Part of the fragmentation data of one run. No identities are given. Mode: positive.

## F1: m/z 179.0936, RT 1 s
strong (>30%): 137.0814 179.0911
weak (<5%): 95.0597 120.0545 123.0432 133.0636 133.1004 137.0594 151.0382 151.0742 161.0586 161.0805 161.0946

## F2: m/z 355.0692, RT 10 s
strong (>30%): 91.0567 285.0080 286.9874 303.0182 355.0681
medium (5-30%): 114.0732 268.9767 304.9995
weak (<5%): 77.0343 89.1047 91.8653 98.9308 106.9244 109.0669 243.1422 266.9981 270.2759

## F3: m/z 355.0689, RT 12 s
strong (>30%): 91.0568 285.0081 286.9874 303.0196 355.0686
medium (5-30%): 109.0669 268.9769 304.9975
weak (<5%): 90.1115 92.0323 110.8474 123.8516 139.9010 154.0297 290.8118

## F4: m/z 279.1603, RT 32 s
strong (>30%): 149.0234 163.0748 167.0341 177.0906 191.1062 205.0858 205.1231 215.0698 215.1067 219.0646 219.1017 233.0801 233.1181 261.0779 261.1117 279.1606
medium (5-30%): 175.1124 179.8372 191.0704 214.7519 235.8745 243.0644

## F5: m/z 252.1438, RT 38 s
strong (>30%): 104.1064 178.0854 192.1010 234.1114
medium (5-30%): 233.1261 234.1305

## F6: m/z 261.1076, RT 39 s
strong (>30%): 243.1138 246.0850

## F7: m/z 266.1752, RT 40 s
strong (>30%): 266.1754
weak (<5%): 248.0912 248.1263

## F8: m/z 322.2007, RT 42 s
strong (>30%): 322.2019
weak (<5%): 276.0846 276.1266 289.1156 290.1222 303.1328 304.0833 304.1208 304.1569 304.1924 305.1143

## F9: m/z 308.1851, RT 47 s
strong (>30%): 308.1871
weak (<5%): 153.9280 162.1125 194.0000 234.0777 248.0934 262.0718 262.1100 264.0831 264.1238 264.1792 272.1300 290.1064 290.1416 290.1774 291.0969

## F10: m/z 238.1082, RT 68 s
strong (>30%): 178.0855 238.1061
weak (<5%): 124.0751 136.0750 150.0546 152.0700 160.0674 164.0694 178.0499 179.0687 192.0643 192.1002 194.1169 202.0839 206.0801 210.0756 220.0595 220.0778 220.0952 220.1129 220.1297

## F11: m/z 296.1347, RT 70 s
strong (>30%): 296.1314
weak (<5%): 63.9050 112.0741 122.1565 176.1263 180.1015 204.1010 210.0581 232.0959 234.0742 234.1108 236.1282 250.0692 250.1072 250.1430 251.1024 260.0894 268.1163 278.0607 278.0984 278.1401 278.1735

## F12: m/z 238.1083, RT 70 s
strong (>30%): 178.0856 238.1059
weak (<5%): 124.0757 160.0679 164.0694 178.0484 192.0648 192.1013 192.1382 196.0587 196.0956 206.0800 210.0745 210.0901 210.1117 220.0581 220.0776 220.0956 220.1330

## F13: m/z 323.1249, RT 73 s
strong (>30%): 323.1229
medium (5-30%): 277.1166 305.1118 305.1476
weak (<5%): 117.0536 205.0955 216.1006 219.1484 231.0999 234.1104 261.1222 263.1024 277.0805 278.1015 279.0971 279.1310 287.1000 291.0956 295.0963 295.1295 305.0757 306.0953

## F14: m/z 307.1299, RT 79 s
strong (>30%): 307.1278
medium (5-30%): 263.1742 289.0812 289.1162
weak (<5%): 162.0912 180.1008 227.1520 245.1262 245.1637 247.1051 261.0852 261.1257 262.1066 263.1017 263.1383 271.1060 275.1007 275.1375 279.0973 279.1326 289.1523 290.1023

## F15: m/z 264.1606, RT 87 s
strong (>30%): 144.0649 264.1584
medium (5-30%): 190.0704
weak (<5%): 103.0383 134.0809 218.0811 218.1179 236.0912 246.0753 246.1114 246.1469

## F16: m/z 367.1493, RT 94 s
strong (>30%): 229.0965 230.0802 247.1068 332.1114 349.1042 367.1529
medium (5-30%): 144.0801 156.0802 188.0699 202.0853 205.0965 254.0804 258.1113 276.1218 284.0909 296.0907 314.1012 321.1091 331.0929 331.1303 349.1417 350.1216

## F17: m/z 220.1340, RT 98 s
strong (>30%): 220.1318
weak (<5%): 55.0325 132.1009 174.0912 178.0858 190.1050 192.1014 202.0831 202.1214

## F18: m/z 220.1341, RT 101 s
strong (>30%): 220.1318
weak (<5%): 55.0321 132.1010 160.0745 174.0901 176.1057 178.0850 192.0638 192.0994 202.0486 202.0840 202.1215

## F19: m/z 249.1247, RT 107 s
strong (>30%): 249.1228
medium (5-30%): 187.1223 231.1122
weak (<5%): 144.0802 158.0959 172.0987 202.0857 203.0687 203.0829 203.1052 203.1198 204.1014 205.0972 205.1331 207.0777 221.0929 221.1285 231.0423 231.0759 232.0955

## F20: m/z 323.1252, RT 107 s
strong (>30%): 323.1233
medium (5-30%): 277.1172 305.1120 305.1483
weak (<5%): 206.0802 243.1400 259.1100 260.0911 261.0862 261.1224 261.1481 263.1021 277.0811 278.1000 279.1332 281.1125 287.1006 291.0964 291.1320 295.1289 305.0768 306.0966

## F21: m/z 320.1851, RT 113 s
strong (>30%): 320.1863
weak (<5%): 116.0701 195.0765 202.0859 230.1176 230.1524 256.0977 258.1494 260.0945 274.0701 274.1132 275.1026 275.1394 276.1335 276.1611 292.0829 292.1220 302.0699 302.1087 302.1432 303.0995 303.1339

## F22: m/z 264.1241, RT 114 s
strong (>30%): 264.1214
medium (5-30%): 246.1110
weak (<5%): 85.0285 192.1021 202.1232 204.0636 204.1029 218.0798 218.1156 219.1138 220.0966 220.1314 232.0961 236.0912 236.1296 246.0413 246.0740 246.0905 246.1510 247.0344 247.1095

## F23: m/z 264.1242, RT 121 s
strong (>30%): 264.1216
medium (5-30%): 246.1110
weak (<5%): 85.0278 190.0855 204.0996 218.0796 218.1160 222.1106 236.0898 236.1260 246.0761 246.1483 247.1054

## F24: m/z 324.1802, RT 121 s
strong (>30%): 307.1291 324.1803
medium (5-30%): 279.1334 289.1175 307.0934 308.1096
weak (<5%): 261.1257 262.1056 263.1044 263.1384 265.0813 265.1181 266.1021 279.0988 280.1160 281.1501 281.1831 289.0843 290.1008 293.1118 307.1659 310.1537

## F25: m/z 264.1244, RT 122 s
strong (>30%): 264.1218
medium (5-30%): 246.1113
weak (<5%): 66.0300 85.0279 190.0849 204.0650 205.0529 218.0785 218.1164 220.0937 220.1319 222.1122 236.0889 236.1243 246.0764 246.1485 247.1069

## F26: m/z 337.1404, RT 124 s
strong (>30%): 337.1384
medium (5-30%): 319.1274
weak (<5%): 273.1250 274.1071 275.1032 275.1381 277.1165 291.0964 291.1320 292.1170 293.1129 293.1494 301.0808 301.1165 302.0982 305.1118 309.1068 309.1461 319.0914 319.1639 320.0746 320.1123

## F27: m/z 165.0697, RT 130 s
strong (>30%): 165.0682
weak (<5%): 119.0849 123.0797 137.0583 137.0951 141.0650 147.0437 147.0798

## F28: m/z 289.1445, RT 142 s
strong (>30%): 271.0707
medium (5-30%): 111.0436 205.0851 271.1070
weak (<5%): 83.0487 123.0436 133.1007 143.0847 145.0645 159.0800 161.0952 171.0802 187.0747 245.0921 245.1295 245.1643 257.1281 261.1248 271.0343 271.0450 271.1362 272.0724

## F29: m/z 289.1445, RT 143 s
strong (>30%): 271.0704
medium (5-30%): 111.0434 272.0732
weak (<5%): 83.0487 99.0433 123.0434 133.1005 145.0640 187.0749 205.0853 227.0808 243.1113 244.0961 245.0926 245.1297 245.1641 257.1277 261.1234 271.0337 271.0478 271.1064 271.1312

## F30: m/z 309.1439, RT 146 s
strong (>30%): 309.1465
medium (5-30%): 291.0998 291.1349
weak (<5%): 223.1067 246.1101 247.1088 247.1432 248.0925 248.1251 249.0876 249.1238 263.1071 263.1388 264.1202 265.1197 265.1557 273.1238 277.1190 281.1163 291.1695 292.0822 292.1189

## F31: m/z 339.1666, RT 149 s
strong (>30%): 339.1627
medium (5-30%): 226.0813 277.1649 321.1520
weak (<5%): 236.0662 249.1686 250.1529 267.1809 282.7768 293.1565 295.1753 311.1730 324.1671

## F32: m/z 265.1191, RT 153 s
strong (>30%): 247.1072 265.1174
medium (5-30%): 247.1422
weak (<5%): 72.0788 72.0828 120.0827 176.1053 203.1179 204.1007 205.0854 205.0998 219.1144 220.0957 221.0924 221.1283 229.0972 233.0930 237.0900 237.1231 247.0752 248.0906 248.1264

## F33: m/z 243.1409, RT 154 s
strong (>30%): 243.1398
weak (<5%): 100.1115 131.0849 149.0955 197.0949 215.0662 215.1072 225.1278 226.1552

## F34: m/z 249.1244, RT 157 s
strong (>30%): 231.1121 249.1230
weak (<5%): 175.0744 188.0700 189.0523 189.0900 203.0661 203.0842 203.1023 203.1211 204.1022 205.0974 205.1328 214.0853 217.0969 221.0979 221.1302 231.0769 231.1468 232.0964

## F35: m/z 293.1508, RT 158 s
strong (>30%): 293.1508
medium (5-30%): 275.1375
weak (<5%): 205.0975 231.1130 231.1479 247.1087 247.1434 249.1578 261.1214 265.1209 265.1526 275.1038 276.1203

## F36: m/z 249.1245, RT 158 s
strong (>30%): 231.1121 249.1229
weak (<5%): 175.0746 189.0891 203.0666 203.0851 203.1029 203.1212 204.1009 205.0973 205.1344 221.0966 221.1298 231.0770 231.1464 232.0963

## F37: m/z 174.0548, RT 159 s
strong (>30%): 146.0594 174.0546

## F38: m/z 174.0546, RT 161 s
strong (>30%): 146.0596 174.0547

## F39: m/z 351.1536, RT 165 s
strong (>30%): 351.1562
medium (5-30%): 333.1453
weak (<5%): 52.0655 54.0660 68.0176 120.9096 138.9000 148.1371 150.0062 319.1305 333.1087

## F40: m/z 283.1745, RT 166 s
strong (>30%): 128.0701 255.1108 265.0887 265.1208 265.1562
medium (5-30%): 50.0483 53.9387 59.9900 62.0033 68.9422 88.8881 92.1008 143.9429 174.9524 183.0789 215.7628 237.1261 268.0811

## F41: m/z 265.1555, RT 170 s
strong (>30%): 265.1533
medium (5-30%): 247.1430
weak (<5%): 72.0802 120.0803 138.1020 206.1173 219.1140 219.1499 220.0955 229.1330 233.0916 237.0882 237.1231 247.1095 248.0901 248.1241

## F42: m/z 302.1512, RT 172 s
strong (>30%): 176.1060 228.1566 239.0899 242.0814 242.1000 242.1364 242.1738 256.0937 258.1213 270.0861 274.0702 274.1051 274.1397 284.0559 284.0925 284.1118 284.1316 284.1866 285.0871 285.1222
medium (5-30%): 241.0956 260.0932

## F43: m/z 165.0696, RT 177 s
strong (>30%): 165.0688
weak (<5%): 119.0849 123.0797 137.0591 137.0955 141.0647 147.0800

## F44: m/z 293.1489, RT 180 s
strong (>30%): 293.1512
medium (5-30%): 275.1396
weak (<5%): 130.0863 136.0756 231.1130 233.0930 233.1293 243.1138 247.1118 247.1441 248.1289 249.1265 249.1609 251.1059 258.1135 261.1223 265.1217 265.1564 275.1049 276.1235

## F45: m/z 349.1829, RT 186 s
strong (>30%): 349.1809
weak (<5%): 205.0979 275.1404 285.1172 287.1383 289.0353 289.1185 303.1321 303.1681 304.1188 305.1501 305.1876 307.1309 317.1143 317.1506 321.1460 331.0915 331.1292 331.1651

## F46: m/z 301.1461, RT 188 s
strong (>30%): 301.1458
weak (<5%): 147.0797 171.0833 199.0780

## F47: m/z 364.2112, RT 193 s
strong (>30%): 364.2112
weak (<5%): 195.0761 258.1130 275.0507 300.1240 302.1400 304.1203 318.0983 318.1352 318.1719 328.1164 328.1525 332.1177 332.1864 336.1467 346.1296 346.1704 346.2008 346.2370 347.1219 347.1584

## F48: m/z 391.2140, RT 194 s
strong (>30%): 373.1401 373.1795
medium (5-30%): 56.9457 59.9212 96.9717 117.1576 226.7916 227.2132 244.1331 289.0396 301.8336 345.1436 346.1642 359.1236 359.1602

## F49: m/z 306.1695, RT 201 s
strong (>30%): 306.1705
medium (5-30%): 274.1432 288.1587
weak (<5%): 96.0803 99.0799 100.0834 101.0592 143.1060 144.1096 205.0847 228.1376 244.1620 256.1325 260.1277 260.1635 274.1079 288.0805 288.1249

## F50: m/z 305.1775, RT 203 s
strong (>30%): 243.1596 245.0926 273.1237 277.1212 287.1042 287.1409
medium (5-30%): 99.0801 245.1300 259.1092 261.1260 273.0862 287.1775

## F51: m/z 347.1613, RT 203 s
strong (>30%): 315.1326 347.1626
weak (<5%): 145.0650 241.0974 266.9055 283.1068 315.0652 315.1003 329.1138 329.1516

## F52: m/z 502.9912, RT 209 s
strong (>30%): 50.9967 55.9149 202.8714 328.1876 345.1317 386.1193 459.2193 484.2086 485.1967
medium (5-30%): 62.9004 65.9218 121.1606 243.1401 313.0859 341.1303 485.2634

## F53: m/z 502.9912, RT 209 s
strong (>30%): 99.9210 150.8152 257.9886 262.1535 345.1297 456.3862 485.1505 485.1955 488.0718
medium (5-30%): 68.9045 74.0210 74.0920 90.8620 126.0328 153.0542 179.0704 199.9203 210.8840 274.9383 358.4116 387.7383 405.2001

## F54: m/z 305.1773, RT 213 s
strong (>30%): 245.0914 273.1220 287.1034 287.1389
medium (5-30%): 136.1273 164.1450 184.8808 231.2189 258.2762 259.1082 261.1579 263.1034 273.0863 277.1196 287.1712

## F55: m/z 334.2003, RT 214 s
strong (>30%): 334.2003
weak (<5%): 316.1898

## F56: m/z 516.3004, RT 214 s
strong (>30%): 52.9339 88.9549 151.0502 296.3698 296.6755 302.8278 317.1255 367.0224 376.2886 495.2406 498.1888

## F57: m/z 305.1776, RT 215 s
strong (>30%): 205.0961 245.0913 273.1223 277.1195 287.1033 287.1383
medium (5-30%): 147.0908 212.0863 245.1279 259.1086 261.1244 263.1023 273.0863 287.1761

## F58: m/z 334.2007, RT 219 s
strong (>30%): 334.2005
weak (<5%): 316.1891

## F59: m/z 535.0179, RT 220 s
strong (>30%): 133.0850 192.0709 218.0641 271.1147 375.1592 418.2143 517.2042
medium (5-30%): 71.9524 125.9655 165.0658 187.1088 201.9127 461.7859 470.3377

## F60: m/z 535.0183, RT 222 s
strong (>30%): 88.8995 101.0859 102.1283 106.1008 159.1738 166.0861 194.0504 277.8932 283.0905 336.7285 352.7074 367.2148 375.1626 415.3028 477.2995 499.1732 499.9954 516.2038 517.1657 517.2253

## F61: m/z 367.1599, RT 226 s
strong (>30%): 322.1383 367.1570
weak (<5%): 188.0810 278.1497

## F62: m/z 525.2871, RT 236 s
strong (>30%): 525.2892
weak (<5%): 72.9481 96.0804 197.8453 247.7375 271.0687 354.0755 374.3482 415.0359 451.1896 493.1823 507.2156

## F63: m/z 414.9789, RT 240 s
strong (>30%): 83.0105 86.8915 117.9431 183.0913 397.1388 397.1792
medium (5-30%): 59.9661 61.0891 81.8959 82.9508 140.9710 167.9693 313.0987

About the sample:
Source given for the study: environmental samples
Acquired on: LTQ Orbitrap Elite
Sample: material: seawater dissolved organic matter; extract: PPL solid-phase extraction; method: positive mode DDA LC-MS/MS, LTQ Orbitrap Elite; setting: coastal pier, diel sampling
Title: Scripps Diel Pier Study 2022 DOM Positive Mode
